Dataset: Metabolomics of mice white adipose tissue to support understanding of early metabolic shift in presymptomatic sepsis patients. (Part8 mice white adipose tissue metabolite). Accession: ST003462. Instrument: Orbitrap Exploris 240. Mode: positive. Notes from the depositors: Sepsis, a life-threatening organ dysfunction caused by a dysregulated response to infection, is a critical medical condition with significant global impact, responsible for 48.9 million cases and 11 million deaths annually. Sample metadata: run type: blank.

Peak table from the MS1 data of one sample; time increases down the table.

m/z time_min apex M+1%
566.718 5.47 2.1e4 -
158.081 5.47 2.1e4 -
90.977 5.47 2.0e4 -
197.128 5.47 1.9e4 -
252.109 5.48 3.5e5 -
106.086 5.48 3.1e4 -
159.982 5.48 2.6e4 -
152.969 5.48 2.5e4 -
239.149 5.49 2.8e5 -
103.979 5.50 4.6e4 -
973.483 5.52 3.9e5 70
623.255 5.52 2.6e5 -
573.807 5.52 1.2e5 -
584.298 5.52 1.2e5 -
203.081 5.52 9.2e4 -
305.080 5.52 6.8e4 -
569.098 5.52 5.7e4 -
611.761 5.53 4.4e5 -
801.361 5.53 4.2e5 55
698.324 5.53 3.7e5 -
600.771 5.53 3.7e5 -
479.763 5.53 3.4e5 -
628.233 5.53 3.3e5 62
679.349 5.53 3.1e5 110
195.112 5.53 2.9e5 -
109.092 5.53 2.9e5 -
686.832 5.53 2.8e5 -
595.288 5.53 2.5e5 -
792.875 5.53 2.4e5 -
136.081 5.53 2.3e5 -
446.183 5.53 2.3e5 -
697.823 5.53 2.2e5 -
627.733 5.53 2.2e5 -
611.261 5.53 2.2e5 -
110.098 5.53 2.1e5 -
423.167 5.53 2.0e5 -
400.177 5.53 1.9e5 -
800.360 5.53 1.9e5 -
674.238 5.53 1.9e5 -
745.429 5.53 1.8e5 -
113.087 5.53 1.7e5 -
156.126 5.53 1.6e5 -
447.189 5.53 1.6e5 -
785.389 5.53 1.6e5 -
604.279 5.53 1.6e5 -
709.316 5.53 1.6e5 77
811.353 5.53 1.6e5 132
155.097 5.53 1.5e5 -
291.064 5.53 1.5e5 -
773.395 5.53 1.4e5 -
108.086 5.53 1.4e5 -
972.479 5.53 1.3e5 -
437.161 5.53 1.3e5 -
768.418 5.53 1.3e5 -
315.064 5.53 1.3e5 -
172.152 5.53 1.3e5 -
769.423 5.53 1.3e5 -
405.181 5.53 1.1e5 -
112.081 5.53 1.1e5 -
212.092 5.53 1.1e5 -
917.892 5.53 1.1e5 -
273.055 5.53 1.1e5 -
385.213 5.53 1.0e5 -
218.100 5.53 9.2e4 -
272.066 5.53 8.1e4 -
82.071 5.53 8.1e4 -
772.892 5.53 7.5e4 -
98.099 5.53 7.3e4 -
696.222 5.53 6.9e4 -
551.147 5.53 6.7e4 -
273.064 5.53 5.1e4 -
519.917 5.53 4.9e4 -
372.257 5.53 4.9e4 -
405.004 5.53 4.8e4 -
134.081 5.53 4.5e4 -
99.055 5.53 4.3e4 -
172.124 5.54 2.0e5 -
258.089 5.54 1.6e5 -
391.013 5.54 6.2e4 -
278.057 5.54 5.0e4 -
122.009 5.54 4.3e4 -
133.962 5.54 4.1e4 -
391.997 5.55 1.1e5 -
296.043 5.55 9.8e4 -
406.012 5.55 6.4e4 -
265.079 5.56 1.1e5 -
441.973 5.56 5.3e4 -
169.134 5.56 3.2e4 -
120.081 5.56 2.7e4 -
208.133 5.57 2.7e5 -
209.102 5.57 2.6e5 -
163.096 5.57 7.4e4 -
231.084 5.57 6.8e4 -
127.050 5.57 6.5e4 -
216.086 5.57 4.8e4 -
191.091 5.57 4.3e4 -
178.123 5.57 3.7e4 -
240.144 5.57 2.3e4 -
247.115 5.58 7.5e4 -
272.258 5.58 2.1e4 -
